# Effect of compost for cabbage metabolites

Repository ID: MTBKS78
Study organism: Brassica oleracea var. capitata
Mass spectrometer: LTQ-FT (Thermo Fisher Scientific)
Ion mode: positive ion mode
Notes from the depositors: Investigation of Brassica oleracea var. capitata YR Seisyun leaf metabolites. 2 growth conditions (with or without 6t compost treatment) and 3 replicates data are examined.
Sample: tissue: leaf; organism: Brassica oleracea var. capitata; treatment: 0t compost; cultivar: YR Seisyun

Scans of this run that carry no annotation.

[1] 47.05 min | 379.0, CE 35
310.2 41
311.0 100

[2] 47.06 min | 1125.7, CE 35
995.7 7
996.7 4
1039.7 3
1066.6 100
1067.6 63
1096.7 3
1106.6 23
1107.7 18

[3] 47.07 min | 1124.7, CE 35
994.6 8
995.6 7
1038.7 4
1065.7 98
1066.7 100
1095.7 4
1096.7 4
1105.6 22
1106.6 27

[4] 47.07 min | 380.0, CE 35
312.0 100

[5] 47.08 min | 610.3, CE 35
174.2 4
195.1 17
224.3 3
236.2 8
365.2 11
366.2 4
368.2 13
397.2 100
398.2 28
434.2 3
436.2 16
437.2 3
448.2 100
449.2 28
577.3 25
578.3 9

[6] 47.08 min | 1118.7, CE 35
338.4 5
485.0 6
496.5 9
510.6 8
601.8 5
652.4 13
667.4 7
722.4 4
736.5 4
763.6 13
767.4 4
813.8 7
876.6 18
894.5 3
909.7 4
910.8 4
920.8 10
955.6 10
962.6 42
1000.8 13
1008.5 16
1015.6 6
1020.5 17
1075.6 13
1090.6 28
1091.8 100

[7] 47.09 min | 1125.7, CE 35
995.6 8
996.6 5
1038.7 3
1039.8 3
1066.6 100
1067.6 76
1106.6 23
1107.7 21

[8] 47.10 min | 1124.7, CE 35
994.6 8
995.6 5
1037.7 4
1038.7 3
1065.7 100
1066.7 88
1095.6 4
1105.6 23
1106.7 22

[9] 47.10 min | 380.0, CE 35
311.9 100

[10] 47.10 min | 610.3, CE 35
174.1 3
195.1 14
236.1 8
365.2 11
366.2 5
368.2 10
397.3 95
398.3 26
436.2 13
448.2 100
449.3 25
577.3 23
578.3 8
592.2 3

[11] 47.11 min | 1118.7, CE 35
408.3 18
475.2 26
556.3 39
602.4 12
777.2 8
779.6 18
781.8 21
782.6 28
797.3 16
798.4 17
806.7 32
877.2 38
892.2 21
905.5 22
910.8 25
912.5 22
915.9 8
962.6 31
977.2 21
990.8 17
1008.4 67
1025.3 15
1047.7 19
1075.6 11
1090.6 51
1091.6 100
1100.7 23
1101.9 27

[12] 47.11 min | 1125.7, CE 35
995.7 7
996.6 7
1039.7 4
1066.6 100
1067.6 96
1096.8 4
1097.7 3
1106.6 21
1107.7 27

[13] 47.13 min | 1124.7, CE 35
994.5 7
995.6 6
1065.7 100
1066.6 83
1095.6 4
1096.7 4
1105.7 22
1106.7 21

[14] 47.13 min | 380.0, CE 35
311.9 100

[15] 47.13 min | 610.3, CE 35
195.2 14
236.1 7
365.2 12
366.3 6
368.2 10
397.3 96
398.3 27
436.2 13
448.2 100
449.3 25
577.3 20
578.3 8

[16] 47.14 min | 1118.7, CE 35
445.1 5
560.8 13
588.5 13
602.5 36
648.4 15
722.6 4
732.8 7
741.7 6
747.6 9
763.6 12
781.5 7
894.8 27
896.1 35
917.5 19
924.7 6
930.8 11
948.7 12
990.2 3
1007.9 50
1008.6 20
1027.3 9
1034.2 11
1075.8 12
1086.6 50
1090.8 19
1091.5 100
1101.0 16

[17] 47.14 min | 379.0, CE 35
310.0 32
311.0 100

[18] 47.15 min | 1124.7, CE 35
994.6 8
995.7 6
1038.7 4
1065.7 100
1066.6 88
1095.7 3
1105.7 22
1106.7 23

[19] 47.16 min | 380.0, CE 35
311.9 100

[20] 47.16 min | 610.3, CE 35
195.1 16
236.2 7
365.2 10
366.3 3
368.2 10
397.2 100
398.2 29
434.3 4
436.2 15
448.2 97
449.2 25
577.2 21
578.4 10

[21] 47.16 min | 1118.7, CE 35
339.2 13
577.3 9
602.9 39
652.5 11
722.1 39
733.5 28
763.6 60
765.7 27
775.3 13
779.4 27
794.4 53
828.8 20
833.6 20
844.6 9
863.2 12
864.6 29
890.5 19
911.0 28
944.8 23
962.6 10
987.5 14
1004.7 17
1008.5 55
1009.7 17
1023.0 14
1075.7 100
1091.5 53
1092.2 17

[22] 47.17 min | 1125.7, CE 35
995.6 7
996.5 5
1038.6 3
1066.6 100
1067.6 67
1096.7 4
1097.8 3
1106.7 22
1107.7 19

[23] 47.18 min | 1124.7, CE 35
994.7 8
995.7 6
1037.7 3
1065.7 100
1066.6 83
1095.6 3
1096.7 4
1105.7 23
1106.6 22

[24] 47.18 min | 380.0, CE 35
312.0 100

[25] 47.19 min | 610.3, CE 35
195.1 17
236.1 6
365.2 13
366.2 5
368.2 10
397.2 95
398.2 27
436.1 14
448.2 100
449.2 24
577.3 20
578.3 10

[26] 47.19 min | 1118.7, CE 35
496.4 17
586.2 20
588.3 11
602.5 8
604.4 11
649.4 16
668.6 11
701.3 15
731.9 11
763.6 18
785.6 19
833.8 8
864.3 9
877.4 45
883.5 18
896.6 8
910.4 11
930.6 15
960.8 20
962.5 41
990.0 22
1050.0 16
1072.9 13
1075.3 8
1090.7 41
1091.8 100
1099.9 16
1100.5 25

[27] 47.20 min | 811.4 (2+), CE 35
666.4 16
680.2 54
681.0 11
722.8 14
727.7 3
728.5 4
736.7 100
737.5 32
788.4 24
793.3 10
794.1 7
801.8 6
994.5 4
995.5 4
1065.5 5
1066.6 8
1164.6 13
1165.5 17
1166.6 6
1221.5 5
1222.7 7

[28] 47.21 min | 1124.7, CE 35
994.6 5
995.6 6
1038.7 5
1065.7 79
1066.6 100
1096.7 4
1105.7 18
1106.7 26

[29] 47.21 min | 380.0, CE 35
311.9 100

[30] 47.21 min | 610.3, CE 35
174.2 3
195.1 14
236.2 8
365.3 12
366.2 5
368.2 11
397.3 97
398.3 25
436.1 14
448.2 100
449.2 24
577.3 23
578.3 9
592.3 4

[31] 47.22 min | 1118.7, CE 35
505.2 7
540.2 13
716.1 13
747.2 7
765.2 6
779.7 9
782.4 20
785.8 14
797.4 8
814.7 7
847.7 7
849.8 7
876.6 13
920.9 17
929.2 21
945.8 26
962.8 25
973.6 11
977.6 11
1006.4 6
1008.7 60
1023.0 5
1033.1 6
1073.6 11
1075.0 16
1089.5 32
1090.5 19
1091.6 100

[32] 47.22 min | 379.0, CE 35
310.0 33
311.0 100

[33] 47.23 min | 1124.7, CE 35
994.5 5
995.6 8
1038.6 5
1065.6 68
1066.6 100
1096.7 4
1105.6 17
1106.6 28

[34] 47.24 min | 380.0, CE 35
311.9 100

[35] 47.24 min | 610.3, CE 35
195.1 13
236.1 7
365.2 12
366.3 5
368.2 10
397.2 95
398.2 32
436.2 16
437.3 3
448.2 100
449.3 26
577.3 21
578.4 9
592.2 4

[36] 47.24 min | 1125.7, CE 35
995.6 7
1038.6 3
1066.6 100
1067.6 49
1096.6 3
1106.7 23
1107.7 12

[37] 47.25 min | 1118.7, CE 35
682.0 15
686.4 16
687.5 24
732.3 26
764.4 21
781.6 36
822.0 62
836.3 21
864.0 36
866.5 24
895.7 46
909.2 33
910.8 36
948.8 19
962.7 58
980.6 22
988.3 18
989.4 21
1006.2 23
1007.3 46
1008.5 62
1013.4 27
1021.2 20
1047.9 16
1061.3 21
1075.8 89
1091.5 100
1101.8 19

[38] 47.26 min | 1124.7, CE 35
863.5 3
994.6 7
995.6 6
1037.6 4
1038.6 4
1065.7 100
1066.6 87
1095.7 3
1105.6 23
1106.7 22

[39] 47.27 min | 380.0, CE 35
311.9 100

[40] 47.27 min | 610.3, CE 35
195.1 14
236.2 7
365.3 11
366.4 5
368.2 13
397.3 100
398.3 26
434.2 3
436.2 14
448.2 96
449.3 24
577.2 24
578.3 9

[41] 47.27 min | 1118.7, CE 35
360.2 20
586.6 25
601.3 50
654.4 33
657.5 34
707.3 46
722.3 80
733.7 43
736.6 21
779.7 37
816.7 100
845.7 23
868.5 37
892.5 61
917.0 28
920.5 53
942.5 27
954.7 31
962.8 73
994.7 45
1004.6 44
1044.6 43
1061.7 30
1075.0 29
1075.9 83
1090.6 77
1091.6 40
1101.1 27

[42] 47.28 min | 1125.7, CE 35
995.6 7
996.7 7
1038.7 4
1039.7 4
1066.1 31
1066.7 100
1067.6 93
1096.6 5
1106.7 29
1107.7 24

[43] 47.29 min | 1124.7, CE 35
994.6 4
995.6 8
1038.8 3
1065.7 69
1066.7 100
1096.7 4
1105.7 14
1106.6 27

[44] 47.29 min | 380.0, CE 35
311.9 100

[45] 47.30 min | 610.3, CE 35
195.1 14
236.2 7
365.3 11
366.3 4
368.2 12
397.3 100
398.3 23
434.2 3
436.2 12
448.2 92
449.2 23
577.3 23
578.4 8

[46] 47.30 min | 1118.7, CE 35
351.4 43
600.4 32
602.3 25
654.7 19
685.5 29
704.6 69
706.9 11
712.5 17
714.5 32
736.8 9
763.3 36
767.5 61
779.8 27
807.7 16
875.6 27
877.5 91
891.5 40
915.3 27
930.8 42
962.2 37
973.7 13
980.7 40
985.9 31
994.8 14
1008.2 69
1089.7 63
1090.7 67
1091.9 100

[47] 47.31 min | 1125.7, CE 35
995.7 8
996.6 5
1038.7 4
1066.0 12
1066.7 100
1067.6 94
1096.7 4
1097.7 4
1106.6 27
1107.7 23

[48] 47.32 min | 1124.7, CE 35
994.5 6
995.6 7
1038.6 4
1065.7 72
1066.6 100
1096.8 4
1105.6 15
1106.7 28

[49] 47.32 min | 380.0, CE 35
311.9 100

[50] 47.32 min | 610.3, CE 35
195.1 15
236.2 7
365.2 12
366.3 4
368.1 9
397.2 100
398.3 26
436.2 14
437.2 3
448.2 98
449.3 26
577.3 25
578.4 10
592.2 3

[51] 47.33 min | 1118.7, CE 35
540.0 46
571.6 25
575.5 64
580.4 27
588.6 68
600.1 20
655.3 39
763.2 16
778.6 30
877.5 48
889.6 28
910.4 19
916.5 17
924.7 49
935.1 21
962.5 49
971.5 14
989.9 54
994.1 38
1009.0 42
1013.6 54
1023.6 34
1061.5 21
1075.6 17
1089.9 85
1091.3 100
1092.0 17
1098.2 15
